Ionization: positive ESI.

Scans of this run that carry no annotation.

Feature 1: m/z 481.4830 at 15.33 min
m/z	Rel. Int.
242.254	283
241.240	103
240.238	999
88.079	280

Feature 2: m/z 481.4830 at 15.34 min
m/z	Rel. Int.
243.258	42
242.252	281
241.243	122
240.238	999
88.079	272

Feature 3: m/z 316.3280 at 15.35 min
m/z	Rel. Int.
316.326	999
302.145	59
255.288	179
238.118	61
237.110	190
213.112	165
164.904	59
106.090	699
102.095	185
98.060	66
91.057	88
88.079	843
71.088	63
70.066	188

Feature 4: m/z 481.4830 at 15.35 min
m/z	Rel. Int.
243.256	58
242.254	345
241.242	150
240.237	999
88.079	280

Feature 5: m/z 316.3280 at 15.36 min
m/z	Rel. Int.
316.327	598
299.330	43
238.117	61
192.105	50
190.000	59
171.126	41
163.080	41
116.053	48
106.089	784
102.093	210
88.079	999
85.104	41
71.088	41
70.069	115

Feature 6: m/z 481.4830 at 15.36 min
m/z	Rel. Int.
242.254	298
241.241	125
240.238	999
88.080	240

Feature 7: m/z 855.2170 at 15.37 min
m/z	Rel. Int.
855.219	999

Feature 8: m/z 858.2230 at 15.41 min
m/z	Rel. Int.
858.219	999
856.215	35

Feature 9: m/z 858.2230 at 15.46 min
m/z	Rel. Int.
858.219	999
856.203	26

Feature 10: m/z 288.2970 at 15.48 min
m/z	Rel. Int.
288.297	580
271.289	77
270.305	47
250.973	47
106.090	457
102.098	105
100.097	112
88.080	999
85.110	45
71.071	48
70.070	327

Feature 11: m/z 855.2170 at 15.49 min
m/z	Rel. Int.
855.218	999
224.056	6

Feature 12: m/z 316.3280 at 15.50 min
m/z	Rel. Int.
300.145	81
298.319	120
285.031	64
261.115	64
237.126	134
193.072	61
118.919	61
111.926	151
107.089	68
106.091	999
102.093	227
88.080	764
70.066	459
68.052	122

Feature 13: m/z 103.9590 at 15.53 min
m/z	Rel. Int.
93.059	999
92.060	539
78.040	799
77.040	440
67.058	899
65.036	440

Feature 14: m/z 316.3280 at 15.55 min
m/z	Rel. Int.
316.331	862
298.313	249
260.156	111
249.116	189
163.902	168
146.108	204
120.083	83
117.910	161
106.090	682
91.124	268
88.079	999
86.062	66
71.089	64
70.068	315

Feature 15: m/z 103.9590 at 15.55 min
m/z	Rel. Int.
93.063	466
92.050	969
86.056	203
79.055	488
79.048	173
78.039	165
77.050	203
77.044	999
67.060	533
65.039	180
62.936	180

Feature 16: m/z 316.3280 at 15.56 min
m/z	Rel. Int.
316.328	978
298.318	257
275.166	110
270.265	112
266.276	105
236.106	77
152.072	129
107.085	178
106.089	839
97.072	80
91.054	75
88.078	999
71.091	101
70.068	246

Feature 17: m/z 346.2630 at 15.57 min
m/z	Rel. Int.
346.263	999
176.057	28
163.045	26
162.041	264
150.038	97
149.033	484
148.025	44
136.025	27
109.015	29

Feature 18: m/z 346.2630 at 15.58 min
m/z	Rel. Int.
346.264	999
163.047	33
162.042	250
150.040	103
149.033	482
148.025	22
109.015	22

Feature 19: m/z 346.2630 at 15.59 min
m/z	Rel. Int.
346.263	999
176.057	26
163.047	26
162.042	249
150.040	91
149.033	439
148.026	26
136.023	21
109.014	39

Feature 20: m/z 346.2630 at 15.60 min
m/z	Rel. Int.
346.263	999
176.058	22
163.044	28
162.042	220
150.040	79
149.034	424
148.026	25
109.014	30

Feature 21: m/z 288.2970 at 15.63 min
m/z	Rel. Int.
288.294	566
244.275	54
226.269	51
205.021	82
174.089	52
152.085	84
151.862	54
146.068	71
107.094	66
106.089	999
102.094	103
89.081	143
88.079	856
70.068	813

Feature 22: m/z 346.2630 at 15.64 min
m/z	Rel. Int.
346.263	999
163.043	25
162.041	186
151.026	22
150.039	65
149.033	425
148.025	19
136.023	20
109.013	45

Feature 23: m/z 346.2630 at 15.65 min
m/z	Rel. Int.
346.262	999
268.069	31
176.059	35
163.044	23
162.042	194
150.040	90
149.033	409
148.026	26
136.024	28
109.014	22

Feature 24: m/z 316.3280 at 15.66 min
m/z	Rel. Int.
316.327	729
299.342	185
298.312	220
271.080	83
238.117	120
236.105	138
213.117	118
135.128	83
106.091	999
102.097	88
88.079	861
85.102	135
70.069	288
69.061	75

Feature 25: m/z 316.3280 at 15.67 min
m/z	Rel. Int.
316.325	801
298.318	252
273.303	68
125.977	64
118.910	61
107.094	188
106.137	61
106.087	708
102.092	166
88.079	999
85.110	64
83.092	78
73.089	64
70.070	227

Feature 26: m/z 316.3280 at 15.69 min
m/z	Rel. Int.
316.324	784
298.306	279
254.294	76
213.116	167
209.883	74
195.965	66
145.091	220
106.089	755
104.074	115
88.080	999
84.093	179
81.073	61
71.088	64
70.069	363

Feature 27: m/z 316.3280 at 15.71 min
m/z	Rel. Int.
316.324	397
278.147	68
272.291	152
244.267	49
237.126	110
206.112	100
176.980	56
121.988	66
119.932	93
106.090	860
102.096	98
88.080	999
71.090	63
70.068	250

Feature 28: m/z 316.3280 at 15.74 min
m/z	Rel. Int.
316.328	385
299.313	77
298.323	113
278.143	79
254.949	124
254.282	115
214.125	133
107.091	108
106.091	900
102.101	115
91.056	61
88.078	999
85.110	124
70.066	536

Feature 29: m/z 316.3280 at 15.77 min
m/z	Rel. Int.
316.329	670
223.089	62
213.127	62
210.124	87
148.031	99
146.096	64
126.961	74
107.091	114
106.090	999
102.099	156
97.109	64
88.080	786
72.048	62
70.069	430

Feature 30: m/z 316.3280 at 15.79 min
m/z	Rel. Int.
316.327	564
298.315	141
257.275	72
236.141	74
200.136	72
185.050	79
118.916	79
117.074	96
116.909	81
106.091	782
102.094	335
91.056	139
88.079	999
70.068	325

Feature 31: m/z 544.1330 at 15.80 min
m/z	Rel. Int.
544.129	538
543.129	999

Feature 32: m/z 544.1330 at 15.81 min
m/z	Rel. Int.
544.129	622
543.128	999

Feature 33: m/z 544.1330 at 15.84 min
m/z	Rel. Int.
544.129	581
543.191	6
543.129	999

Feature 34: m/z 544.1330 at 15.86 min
m/z	Rel. Int.
544.128	584
543.128	999

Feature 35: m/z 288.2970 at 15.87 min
m/z	Rel. Int.
248.990	205
205.015	85
203.038	50
203.006	111
196.998	80
179.012	97
179.000	57
148.958	57
128.060	124
106.088	608
88.078	999
86.063	49
71.091	66
70.067	317

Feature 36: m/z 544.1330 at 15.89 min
m/z	Rel. Int.
544.129	599
543.129	999

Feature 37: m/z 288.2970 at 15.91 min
m/z	Rel. Int.
270.293	86
250.269	55
248.986	154
247.062	116
205.009	157
199.065	45
194.893	74
161.090	67
106.090	891
102.090	67
89.084	68
88.079	999
85.105	130
70.067	461

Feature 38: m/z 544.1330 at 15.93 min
m/z	Rel. Int.
544.127	540
543.128	999

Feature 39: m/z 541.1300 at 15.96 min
m/z	Rel. Int.
541.129	999

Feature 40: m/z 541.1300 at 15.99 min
m/z	Rel. Int.
541.128	999
209.030	5

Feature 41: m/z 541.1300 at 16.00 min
m/z	Rel. Int.
541.129	999
283.048	5
149.070	11

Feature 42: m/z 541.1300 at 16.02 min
m/z	Rel. Int.
541.129	999
346.037	8
285.044	6
268.027	6

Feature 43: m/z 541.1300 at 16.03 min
m/z	Rel. Int.
541.129	999
535.871	5
327.107	8
161.101	6
98.103	7

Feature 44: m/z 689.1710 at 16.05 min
m/z	Rel. Int.
689.249	7
689.169	999

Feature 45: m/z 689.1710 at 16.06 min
m/z	Rel. Int.
689.170	999

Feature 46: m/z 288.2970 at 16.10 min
m/z	Rel. Int.
288.295	608
270.294	91
250.963	77
248.995	220
244.258	74
222.938	77
194.974	67
193.981	76
131.081	59
107.094	103
106.089	461
102.100	100
88.079	999
70.069	212

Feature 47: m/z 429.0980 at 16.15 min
m/z	Rel. Int.
341.026	140
326.996	73
325.986	44
324.998	374
226.079	51
192.017	89
151.056	43
149.045	244
148.067	195
147.068	999
133.094	43
93.075	108
81.073	76
73.050	405

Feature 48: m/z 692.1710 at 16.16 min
m/z	Rel. Int.
692.168	999
690.173	19

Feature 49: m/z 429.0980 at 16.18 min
m/z	Rel. Int.
384.281	79
341.022	223
326.010	146
324.979	79
310.217	94
207.041	165
149.069	92
149.050	362
148.071	88
147.069	999
109.106	75
81.078	184
73.050	596
67.057	139

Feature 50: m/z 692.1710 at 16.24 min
m/z	Rel. Int.
692.168	579
691.238	5
691.167	999

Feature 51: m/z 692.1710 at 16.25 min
m/z	Rel. Int.
692.166	999
690.169	25

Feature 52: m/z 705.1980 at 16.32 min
m/z	Rel. Int.
705.199	999
704.483	6

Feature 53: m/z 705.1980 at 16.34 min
m/z	Rel. Int.
705.497	6
705.284	5
705.199	999
704.510	6

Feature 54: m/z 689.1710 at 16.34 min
m/z	Rel. Int.
689.167	999
648.374	14
632.335	27

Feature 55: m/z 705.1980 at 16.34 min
m/z	Rel. Int.
705.520	16
705.200	999
704.502	12

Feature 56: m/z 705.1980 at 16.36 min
m/z	Rel. Int.
705.199	999
672.252	7
667.393	7
551.320	6
520.365	7

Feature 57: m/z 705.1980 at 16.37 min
m/z	Rel. Int.
705.200	999
692.647	5
590.271	6
412.104	5

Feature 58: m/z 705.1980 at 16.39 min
m/z	Rel. Int.
705.200	999
692.626	9
637.602	9
590.258	8
546.771	14
478.289	9
475.345	9
378.327	7
289.292	7
270.250	11
270.000	14
164.146	7
150.071	8
81.074	7

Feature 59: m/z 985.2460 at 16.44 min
m/z	Rel. Int.
985.246	999
677.497	8

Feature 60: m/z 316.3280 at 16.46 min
m/z	Rel. Int.
316.325	628
298.311	115
272.301	48
270.283	58
154.975	84
106.089	476
102.093	150
88.080	999
71.089	60
70.066	290
68.052	43

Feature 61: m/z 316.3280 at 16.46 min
m/z	Rel. Int.
316.323	734
299.311	64
298.311	150
238.122	82
230.170	65
215.042	72
199.045	64
106.090	547
102.096	97
89.082	66
88.079	999
86.105	106
71.088	107
70.068	373

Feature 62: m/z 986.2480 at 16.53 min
m/z	Rel. Int.
986.247	999
985.717	8
985.246	866

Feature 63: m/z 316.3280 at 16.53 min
m/z	Rel. Int.
316.324	881
298.317	198
278.146	58
254.284	40
237.120	53
160.094	47
154.069	41
106.089	306
102.093	138
100.074	92
88.080	999
85.104	81
70.069	215

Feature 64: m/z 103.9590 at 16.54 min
m/z	Rel. Int.
93.061	428
92.052	999
89.038	79
81.059	135
79.063	114
67.059	211
65.042	270

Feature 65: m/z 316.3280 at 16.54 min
m/z	Rel. Int.
316.324	999
299.335	60
298.306	257
282.317	47
278.144	55
274.327	50
272.304	52
213.116	90
199.106	46
106.090	462
89.078	80
88.078	739
70.068	54
69.074	83

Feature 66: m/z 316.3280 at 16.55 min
m/z	Rel. Int.
316.327	999
305.133	43
299.321	165
298.319	155
278.137	80
272.296	107
239.105	49
213.120	83
106.090	872
102.089	76
88.080	920
86.061	64
85.106	122
70.070	253

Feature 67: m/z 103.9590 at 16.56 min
m/z	Rel. Int.
93.061	762
92.118	78
92.052	999
91.059	75
91.054	71
91.046	78
80.056	315
79.059	81
77.038	370
65.040	587

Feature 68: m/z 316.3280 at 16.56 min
m/z	Rel. Int.
316.325	999
301.135	44
299.322	66
298.317	335
124.094	49
107.071	58
106.091	704
102.094	172
91.059	52
89.085	92
88.079	945
85.099	40
71.086	46
70.068	292

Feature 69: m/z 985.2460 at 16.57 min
m/z	Rel. Int.
985.724	5
985.246	999

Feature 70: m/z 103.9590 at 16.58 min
m/z	Rel. Int.
96.044	95
93.061	484
92.093	95
92.054	999
79.058	169
78.039	81
77.041	198
67.062	81
67.048	173
66.048	78
65.041	741

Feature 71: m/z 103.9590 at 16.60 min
m/z	Rel. Int.
93.059	159
92.053	999
91.042	50
80.052	238
77.044	104
66.070	61
66.051	111
65.043	531

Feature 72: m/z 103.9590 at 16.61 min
m/z	Rel. Int.
93.054	999
92.053	652
80.048	111
78.040	391
77.046	592
67.045	214
65.043	326

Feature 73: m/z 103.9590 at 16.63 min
m/z	Rel. Int.
93.060	999
92.053	868
80.052	986
79.059	268
78.034	320
77.043	359
67.059	353
65.042	653
63.016	163

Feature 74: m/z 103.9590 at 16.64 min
m/z	Rel. Int.
93.059	910
92.053	999
80.053	209
78.037	241
77.040	466
67.058	256
67.049	132
65.040	622
63.017	115

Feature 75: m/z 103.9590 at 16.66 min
m/z	Rel. Int.
93.062	880
92.060	398
92.053	999
91.048	228
91.040	691
80.108	245
79.057	357
78.051	125
78.038	100
77.045	224
67.059	163
67.051	183
66.047	295
65.043	444

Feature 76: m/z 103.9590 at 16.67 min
m/z	Rel. Int.
93.060	500
92.050	999
81.073	91
80.052	105
79.056	393
78.044	61
77.042	290
74.017	61
67.058	243
67.048	75
66.042	50
66.034	87
65.042	126

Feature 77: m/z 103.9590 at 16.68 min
m/z	Rel. Int.
93.061	846
92.053	952
89.041	240
80.052	181
79.101	118
79.058	299
78.035	94
77.044	224
65.041	999
51.025	114

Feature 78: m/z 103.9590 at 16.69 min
m/z	Rel. Int.
94.075	88
93.059	999
92.052	594
92.045	156
91.043	95
90.049	88
89.042	81
80.054	385
79.056	191
77.045	332
67.058	169
66.049	155
66.040	81
65.044	607

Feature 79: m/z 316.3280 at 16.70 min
m/z	Rel. Int.
316.327	999
299.314	37
298.313	429
272.302	76
238.175	38
237.112	56
213.119	39
197.864	39
106.089	646
102.095	137
88.079	566
85.104	53
71.091	42
70.069	152

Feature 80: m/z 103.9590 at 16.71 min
m/z	Rel. Int.
93.060	405
92.052	889
89.046	70
80.055	208
79.058	234
78.049	63
78.036	51
77.041	346
67.055	51
67.045	61
66.051	80
65.041	999

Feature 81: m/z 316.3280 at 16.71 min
m/z	Rel. Int.
316.326	897
298.320	331
213.122	81
106.089	458
104.093	46
102.095	156
88.079	999
85.102	71
71.087	75
70.068	220

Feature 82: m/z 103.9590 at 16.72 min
m/z	Rel. Int.
93.059	450
92.052	999
91.042	114
80.049	118
78.037	369
77.042	753
67.060	682
67.044	109
66.049	213
65.041	284

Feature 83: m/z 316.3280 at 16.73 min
m/z	Rel. Int.
316.328	999
298.317	213
238.112	39
236.140	35
236.115	32
215.105	73
213.123	136
212.103	43
107.083	30
106.090	690
102.098	147
88.078	727
86.064	34
70.068	291

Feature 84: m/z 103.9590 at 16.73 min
m/z	Rel. Int.
93.059	578
92.051	999
91.043	75
89.044	153
80.054	292
79.058	301
77.044	141
77.037	72
67.059	102
66.052	162
65.042	500

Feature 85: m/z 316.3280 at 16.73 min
m/z	Rel. Int.
316.326	999
298.318	422
272.309	30
254.290	35
106.089	708
102.096	150
89.071	56
88.079	708
86.062	31
85.105	98
71.090	34
70.069	286

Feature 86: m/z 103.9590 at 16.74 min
m/z	Rel. Int.
93.061	876
92.052	999
89.044	145
80.054	201
79.057	262
78.033	142
77.043	64
77.037	212
67.056	126
66.049	64
66.030	190
65.043	921

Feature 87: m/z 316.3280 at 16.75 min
m/z	Rel. Int.
316.328	999
298.317	211
236.107	48
213.107	41
173.104	73
106.091	380
102.098	67
102.092	61
102.084	78
88.080	986
70.069	316

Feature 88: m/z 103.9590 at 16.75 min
m/z	Rel. Int.
93.061	999
92.054	715
80.067	70
80.057	73
80.050	277
79.055	338
78.035	150
77.042	632
67.057	195
67.043	73
65.042	977

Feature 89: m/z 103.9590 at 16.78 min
m/z	Rel. Int.
93.061	999
92.054	696
91.048	157
80.057	333
79.057	138
78.035	478
77.039	364

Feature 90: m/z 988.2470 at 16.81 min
m/z	Rel. Int.
988.246	999
986.240	44

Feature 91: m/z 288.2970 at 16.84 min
m/z	Rel. Int.
288.299	74
248.995	66
226.258	50
165.075	91
158.096	52
150.063	66
148.070	107
107.085	56
106.090	407
102.093	204
88.078	999
84.968	68
82.048	50
70.070	532
